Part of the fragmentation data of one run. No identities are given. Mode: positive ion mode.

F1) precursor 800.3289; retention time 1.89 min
(280.0965;100)
(540.2128;21)
(345.0758;12)
(410.1545;9)
(605.1904;5)

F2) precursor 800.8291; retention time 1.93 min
(280.0969;100)
(540.2123;22)
(410.1555;10)
(283.1057;7)

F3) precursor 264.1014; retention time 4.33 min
(264.1024;100)
(120.0803;10)
(190.0566;10)
(70.0643;6)

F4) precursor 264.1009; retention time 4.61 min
(264.1020;100)
(262.0969;36)
(217.0758;13)
(91.0539;9)
(160.0520;8)

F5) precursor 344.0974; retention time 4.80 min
(344.0980;100)
(139.0837;64)
(196.0944;26)

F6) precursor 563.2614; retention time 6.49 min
(382.1676;100)
(345.1832;20)
(317.0838;13)
(340.1385;8)
(563.2604;5)

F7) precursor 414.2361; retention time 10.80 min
(414.2354;100)
(119.0849;78)
(396.2242;23)
(135.0798;7)
(91.0533;3)

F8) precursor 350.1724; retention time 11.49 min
(136.0524;100)
(124.1120;52)
(350.1724;34)
(138.0488;21)
(81.0693;5)

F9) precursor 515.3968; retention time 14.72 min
(350.2579;100)
(231.1433;49)
(515.3962;41)
(112.0279;33)
(295.1956;23)
(387.2423;22)
(313.2058;18)
(131.0015;15)
(85.1011;6)
(71.0852;4)

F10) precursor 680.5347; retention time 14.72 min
(353.2665;100)
(350.2583;66)
(515.3964;29)
(231.1433;11)
(115.0862;7)

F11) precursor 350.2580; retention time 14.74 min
(350.2572;100)
(131.0014;42)
(295.1941;27)
(112.0278;15)
(85.1009;5)

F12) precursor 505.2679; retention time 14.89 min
(136.0521;100)
(505.2660;29)
(124.1118;27)
(138.0494;15)

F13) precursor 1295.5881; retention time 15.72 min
(659.2869;100)
(1295.5822;42)
(660.2908;36)
(1293.5804;19)
(977.9387;13)
(637.3044;10)
(974.9373;5)

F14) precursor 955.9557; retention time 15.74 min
(637.3065;100)
(581.2444;32)

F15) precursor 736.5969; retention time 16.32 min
(381.2970;100)
(378.2887;34)
(557.4420;20)
(245.1576;5)

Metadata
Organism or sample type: Burkholderia cenocepacia
Mass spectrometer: impact II
Run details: medium: LB; strain: K562; extract: ethyl acetate; treatment: untreated control; time: 24 h
Data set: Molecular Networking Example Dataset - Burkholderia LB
